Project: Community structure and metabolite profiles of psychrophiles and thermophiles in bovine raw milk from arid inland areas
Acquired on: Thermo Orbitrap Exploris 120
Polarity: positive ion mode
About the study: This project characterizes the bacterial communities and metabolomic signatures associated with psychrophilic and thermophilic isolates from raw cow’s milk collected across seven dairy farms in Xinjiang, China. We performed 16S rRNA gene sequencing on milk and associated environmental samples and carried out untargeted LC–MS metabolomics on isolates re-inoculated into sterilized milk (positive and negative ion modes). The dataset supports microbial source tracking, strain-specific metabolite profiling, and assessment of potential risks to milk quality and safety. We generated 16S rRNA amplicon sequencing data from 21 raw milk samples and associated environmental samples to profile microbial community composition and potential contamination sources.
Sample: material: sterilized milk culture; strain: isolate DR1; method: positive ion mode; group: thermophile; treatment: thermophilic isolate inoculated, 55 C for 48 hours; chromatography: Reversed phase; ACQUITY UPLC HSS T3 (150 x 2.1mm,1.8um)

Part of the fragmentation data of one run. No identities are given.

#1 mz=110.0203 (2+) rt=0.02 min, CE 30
High (>40%): 87.004, 77.999 | Mid (10-40%): 113.964, 89.507, 98.512, 131.974 | Low (<10%): 88.004, 87.505, 99.512, 110.020, 86.007, 78.500

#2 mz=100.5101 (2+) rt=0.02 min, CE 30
High (>40%): 79.018, 59.061 | Mid (10-40%): 70.013, 67.510, 102.035, 174.274, 88.023, 49.938, 56.965, 112.319

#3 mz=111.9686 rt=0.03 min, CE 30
High (>40%): 88.004, 89.002 | Mid (10-40%): 97.010, 42.034, 98.007 | Low (<10%): 78.999, 100.012, 70.942, 79.997, 90.001

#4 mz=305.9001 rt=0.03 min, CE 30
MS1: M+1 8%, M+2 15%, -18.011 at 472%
High (>40%): 253.882, 235.869, 86.383, 123.172 | Mid (10-40%): 288.669, 191.882, 59.401

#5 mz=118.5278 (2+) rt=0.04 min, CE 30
High (>40%): 72.081, 76.933 | Mid (10-40%): 113.963, 94.944, 59.073, 131.975, 96.515 | Low (<10%): 135.970, 58.065, 55.054, 73.085, 76.001, 60.044, 68.014

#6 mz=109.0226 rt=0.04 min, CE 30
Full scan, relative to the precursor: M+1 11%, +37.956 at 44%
High (>40%): 87.004, 77.999 | Mid (10-40%): 42.034 | Low (<10%): 86.007, 77.001

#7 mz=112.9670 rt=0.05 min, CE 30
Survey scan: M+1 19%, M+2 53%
High (>40%): 89.002, 72.937 | Mid (10-40%): 98.007, 90.001, 42.034, 90.948, 79.997 | Low (<10%): 71.940, 70.942, 101.011, 99.006

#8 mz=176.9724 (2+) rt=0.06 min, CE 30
High (>40%): 114.972, 153.938, 176.973 | Mid (10-40%): 137.988, 194.983, 153.981, 135.927, 88.022, 132.982, 166.030, 152.939, 125.986, 149.024 | Low (<10%): 96.961, 218.000, 153.954, 55.935, 171.949, 104.989, 135.945, 121.101, 148.020, 143.996, 91.054, 134.930, 131.974, 91.884, 107.086, 271.761, 220.795, 241.699, 223.799, 292.828

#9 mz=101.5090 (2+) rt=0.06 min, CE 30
High (>40%): 79.018 | Mid (10-40%): 70.013, 88.023, 56.965, 67.510, 90.526 | Low (<10%): 58.505, 59.061, 81.521, 76.515, 99.531, 61.007

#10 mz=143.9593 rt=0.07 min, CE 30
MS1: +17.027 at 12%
High (>40%): 121.966, 120.024 | Mid (10-40%): 120.965 | Low (<10%): 117.980, 62.929, 99.044, 116.972, 103.956, 118.968, 141.984, 97.008, 98.060, 114.966

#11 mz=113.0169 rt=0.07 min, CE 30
High (>40%): 89.002, 72.937 | Mid (10-40%): 98.007, 90.001, 42.034, 90.948 | Low (<10%): 79.997, 71.940, 99.006, 101.011, 91.001

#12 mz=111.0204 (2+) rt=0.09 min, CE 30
High (>40%): 87.004, 88.004, 77.999, 99.512 | Mid (10-40%): 113.964, 89.002, 98.512, 89.507, 97.010, 131.975, 100.510, 115.964, 87.506, 78.999 | Low (<10%): 88.503, 90.507, 133.975, 138.980, 111.020, 78.500, 79.498, 98.007, 100.012

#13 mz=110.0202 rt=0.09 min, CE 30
High (>40%): 87.004, 77.999 | Mid (10-40%): 88.004, 42.034 | Low (<10%): 97.010, 78.999, 86.007

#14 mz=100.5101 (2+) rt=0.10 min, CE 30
High (>40%): 79.018, 59.061, 70.013 | Mid (10-40%): 88.004, 79.013, 179.015, 89.002, 51.056, 49.047, 59.049, 147.252, 62.520, 86.614, 114.615, 88.774, 71.230

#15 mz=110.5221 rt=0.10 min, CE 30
High (>40%): 87.004, 88.004, 77.999 | Mid (10-40%): 42.034 | Low (<10%): 97.010, 78.999

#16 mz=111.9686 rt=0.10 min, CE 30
High (>40%): 88.004, 89.002 | Mid (10-40%): 42.034, 97.010, 98.007 | Low (<10%): 78.999, 79.997, 100.013, 90.001

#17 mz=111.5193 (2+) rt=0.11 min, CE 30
High (>40%): 88.004, 99.512 | Mid (10-40%): 89.002, 100.510, 97.010, 115.964, 90.507, 88.503, 133.975, 78.999 | Low (<10%): 98.007, 138.980, 87.506, 87.004, 117.960, 79.997, 135.970, 91.505, 100.013, 79.498

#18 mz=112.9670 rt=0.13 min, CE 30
High (>40%): 89.002 | Mid (10-40%): 98.007, 72.937, 90.001, 42.034 | Low (<10%): 79.997, 90.948, 101.011, 99.006

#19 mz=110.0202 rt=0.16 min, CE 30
High (>40%): 87.004, 88.004, 77.999 | Mid (10-40%): 42.034, 97.010 | Low (<10%): 78.999, 86.007

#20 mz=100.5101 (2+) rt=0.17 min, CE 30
High (>40%): 79.018, 59.061, 88.005, 89.002 | Mid (10-40%): 104.621, 57.079, 50.402, 74.514, 49.966

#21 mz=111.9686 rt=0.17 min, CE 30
High (>40%): 88.004, 89.002 | Mid (10-40%): 42.034, 97.010, 78.999 | Low (<10%): 98.007, 79.997, 90.001

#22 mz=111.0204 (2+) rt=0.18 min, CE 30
High (>40%): 88.004, 87.004, 99.512 | Mid (10-40%): 89.002, 77.999, 97.010, 113.964, 100.510, 115.964, 133.975, 78.999, 90.507 | Low (<10%): 98.512, 88.503, 138.980, 89.507, 131.975, 87.506, 98.007, 111.020, 100.014, 79.997, 117.960

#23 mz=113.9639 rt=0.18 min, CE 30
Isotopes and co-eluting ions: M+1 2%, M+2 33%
High (>40%): 72.937, 90.001, 113.964 | Mid (10-40%): 90.948, 91.001, 99.006 | Low (<10%): 42.034, 100.006, 71.940, 108.959, 44.050

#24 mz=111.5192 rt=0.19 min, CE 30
High (>40%): 88.004 | Mid (10-40%): 89.002, 42.034, 97.010, 78.999 | Low (<10%): 98.007, 79.997

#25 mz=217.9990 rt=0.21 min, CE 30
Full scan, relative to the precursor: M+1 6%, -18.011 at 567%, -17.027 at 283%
High (>40%): 77.079, 126.220, 78.796

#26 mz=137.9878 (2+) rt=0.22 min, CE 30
High (>40%): 114.972 | Mid (10-40%): 55.935 | Low (<10%): 96.961, 137.988

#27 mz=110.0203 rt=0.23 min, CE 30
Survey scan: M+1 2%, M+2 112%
High (>40%): 87.004, 88.004, 77.999 | Mid (10-40%): 42.034, 97.010 | Low (<10%): 78.999, 86.007

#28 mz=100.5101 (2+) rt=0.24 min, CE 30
High (>40%): 59.061, 79.018, 88.005 | Mid (10-40%): 89.002, 105.477, 172.823, 54.598, 98.290, 165.238, 51.429, 98.785, 111.074, 91.179

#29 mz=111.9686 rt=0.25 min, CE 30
High (>40%): 88.004, 89.002 | Mid (10-40%): 42.034, 97.010, 98.007 | Low (<10%): 78.999, 79.997, 90.001

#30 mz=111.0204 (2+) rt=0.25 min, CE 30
High (>40%): 88.004, 87.004, 99.512 | Mid (10-40%): 77.999, 89.002, 97.010, 113.964, 115.964, 100.510, 90.507, 133.975, 78.999 | Low (<10%): 98.512, 89.507, 88.503, 131.975, 138.980, 87.506, 98.007, 111.020, 135.970, 100.013

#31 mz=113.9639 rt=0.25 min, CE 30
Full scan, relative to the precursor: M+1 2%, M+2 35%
High (>40%): 72.937, 113.964, 90.001, 90.948 | Mid (10-40%): 91.001, 99.006 | Low (<10%): 42.034, 100.006, 108.959, 71.940, 44.050

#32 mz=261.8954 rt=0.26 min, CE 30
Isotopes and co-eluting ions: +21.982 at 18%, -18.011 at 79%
High (>40%): 73.996, 179.819, 255.736, 238.079

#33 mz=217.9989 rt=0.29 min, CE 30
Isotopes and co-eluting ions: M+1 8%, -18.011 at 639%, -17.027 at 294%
High (>40%): 194.944, 176.972, 64.418, 63.536

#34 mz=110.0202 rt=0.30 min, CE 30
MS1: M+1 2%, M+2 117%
High (>40%): 87.004, 88.004, 77.999 | Mid (10-40%): 42.034, 97.010 | Low (<10%): 78.999, 86.007

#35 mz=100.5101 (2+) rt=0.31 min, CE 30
High (>40%): 88.005, 59.061, 79.018, 88.023 | Mid (10-40%): 89.002, 98.007, 56.155, 70.013, 56.502, 51.029, 95.254, 192.898, 166.027

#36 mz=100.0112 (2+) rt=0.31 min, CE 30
High (>40%): 88.004, 89.002, 97.009, 59.061 | Mid (10-40%): 63.750, 59.930, 48.293

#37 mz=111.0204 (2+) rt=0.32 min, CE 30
High (>40%): 88.004, 87.004, 99.512 | Mid (10-40%): 89.002, 77.999, 97.010, 113.964, 115.964, 100.510 | Low (<10%): 133.975, 78.999, 90.507, 98.512, 88.503, 131.975, 138.980, 89.507, 98.007, 87.506, 111.021, 100.014

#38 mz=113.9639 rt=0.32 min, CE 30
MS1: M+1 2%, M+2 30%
High (>40%): 72.937, 113.964, 90.948 | Mid (10-40%): 90.001, 91.001, 99.006 | Low (<10%): 42.034, 108.959, 100.006, 71.940, 44.050

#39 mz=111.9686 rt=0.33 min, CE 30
High (>40%): 88.004, 89.002 | Mid (10-40%): 97.010, 42.034, 98.007 | Low (<10%): 78.999, 79.997, 90.001

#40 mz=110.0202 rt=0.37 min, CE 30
High (>40%): 87.004, 88.004, 77.999 | Mid (10-40%): 42.034, 97.010 | Low (<10%): 78.999, 86.007
